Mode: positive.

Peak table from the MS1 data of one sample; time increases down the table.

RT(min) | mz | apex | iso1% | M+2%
0.71 | 582.891 | 4.1e1 | - | -
0.71 | 301.901 | 4.0e1 | - | -
0.71 | 242.003 | 3.8e1 | - | -
0.71 | 123.043 | 3.8e1 | - | -
0.71 | 105.004 | 3.7e1 | - | -
0.71 | 753.846 | 3.6e1 | - | -
0.71 | 583.886 | 3.5e1 | - | -
0.71 | 149.952 | 3.5e1 | - | -
0.71 | 116.987 | 3.2e1 | - | -
0.71 | 726.869 | 3.2e1 | - | -
0.71 | 841.825 | 3.0e1 | - | -
0.71 | 285.898 | 2.6e1 | - | -
0.71 | 901.788 | 2.5e1 | - | -
0.71 | 742.836 | 1.7e1 | - | -
0.72 | 386.921 | 6.3e1 | - | -
0.72 | 100.025 | 5.6e1 | - | -
0.72 | 754.853 | 5.4e1 | - | -
0.72 | 110.264 | 5.3e1 | - | -
0.72 | 443.873 | 4.9e1 | - | -
0.72 | 451.903 | 4.4e1 | - | -
0.72 | 117.947 | 3.9e1 | - | -
0.72 | 752.865 | 3.0e1 | - | -
0.72 | 110.310 | 2.9e1 | - | -
0.72 | 842.820 | 2.7e1 | - | -
0.72 | 468.917 | 2.1e1 | - | -
0.73 | 441.879 | 7.2e1 | - | -
0.73 | 263.937 | 4.4e1 | - | -
0.73 | 300.904 | 3.8e1 | - | -
0.73 | 132.998 | 3.6e1 | - | -
0.73 | 680.822 | 2.9e1 | - | -
0.73 | 156.016 | 2.7e1 | - | -
0.73 | 226.902 | 2.7e1 | - | -
0.79 | 810.517 | 6.4e1 | - | -
0.85 | 131.056 | 4.0e1 | - | -
0.85 | 252.972 | 7.1e1 | - | -
0.85 | 149.065 | 6.9e1 | - | -
0.87 | 1070.326 | 1.6e1 | - | -
0.90 | 159.053 | 2.9e1 | - | -
0.91 | 427.093 | 3.7e1 | - | -
0.92 | 432.168 | 7.3e1 | - | -
0.92 | 1047.282 | 7.1e1 | - | -
0.92 | 652.227 | 6.7e1 | - | -
0.92 | 527.150 | 6.3e1 | - | -
0.92 | 1227.355 | 4.1e1 | 93 | -
0.92 | 1921.074 | 3.8e1 | - | -
0.92 | 106.052 | 2.4e1 | - | -
0.93 | 112.051 | 6.4e1 | - | -
0.93 | 364.071 | 6.1e1 | - | -
0.93 | 152.058 | 5.5e1 | - | -
0.93 | 448.168 | 4.3e1 | - | -
0.93 | 115.037 | 3.6e1 | - | -
0.93 | 451.042 | 3.5e1 | - | -
0.93 | 631.145 | 3.4e1 | - | -
0.93 | 485.123 | 3.0e1 | - | -
0.93 | 187.109 | 2.6e1 | - | -
0.94 | 381.548 | 7.4e1 | - | -
0.94 | 157.012 | 2.7e1 | - | -
0.94 | 577.095 | 1.6e1 | - | -
0.95 | 613.157 | 7.1e1 | - | -
0.95 | 739.161 | 4.4e1 | - | -
0.96 | 805.170 | 3.6e1 | - | -
0.96 | 314.979 | 3.4e1 | - | -
0.96 | 1239.181 | 4.9e1 | - | -
0.97 | 585.104 | 7.0e1 | - | -
0.97 | 278.041 | 3.0e1 | - | -
0.98 | 169.016 | 7.2e1 | - | -
0.99 | 227.022 | 4.3e1 | - | -
0.99 | 1101.089 | 2.5e1 | - | -
0.99 | 652.928 | 2.0e1 | - | -
1.00 | 518.007 | 2.5e1 | - | -
1.00 | 463.058 | 2.3e1 | - | -
1.01 | 897.059 | 3.2e1 | - | -
1.01 | 123.045 | 4.8e1 | - | -
1.01 | 165.056 | 4.5e1 | - | -
1.01 | 104.066 | 1.5e1 | - | -
1.02 | 519.005 | 4.7e1 | - | -
1.03 | 130.052 | 7.5e1 | - | -
1.03 | 843.151 | 2.9e1 | - | -
1.03 | 293.058 | 2.9e1 | - | -
1.03 | 175.116 | 1.7e1 | - | -
1.04 | 861.111 | 2.8e1 | - | -
1.04 | 576.100 | 1.7e1 | - | -
1.05 | 134.043 | 3.1e1 | - | -
1.05 | 325.114 | 2.3e1 | - | -
1.06 | 805.164 | 2.6e1 | - | -
1.06 | 451.039 | 1.4e1 | - | -
1.07 | 463.059 | 2.3e1 | - | -
1.08 | 275.996 | 3.0e1 | - | -
1.08 | 102.055 | 1.9e1 | - | -
1.09 | 174.895 | 2.0e1 | - | -
1.10 | 115.044 | 1.9e1 | - | -
1.10 | 134.047 | 1.7e1 | - | -
1.12 | 157.016 | 3.1e1 | - | -
1.12 | 138.055 | 2.3e1 | - | -
1.13 | 322.970 | 1.7e1 | - | -
1.14 | 247.045 | 5.1e1 | - | -
1.14 | 230.995 | 4.4e1 | - | -
1.14 | 205.952 | 2.2e1 | - | -
1.15 | 268.950 | 2.6e1 | - | -
1.15 | 189.042 | 2.5e1 | - | -
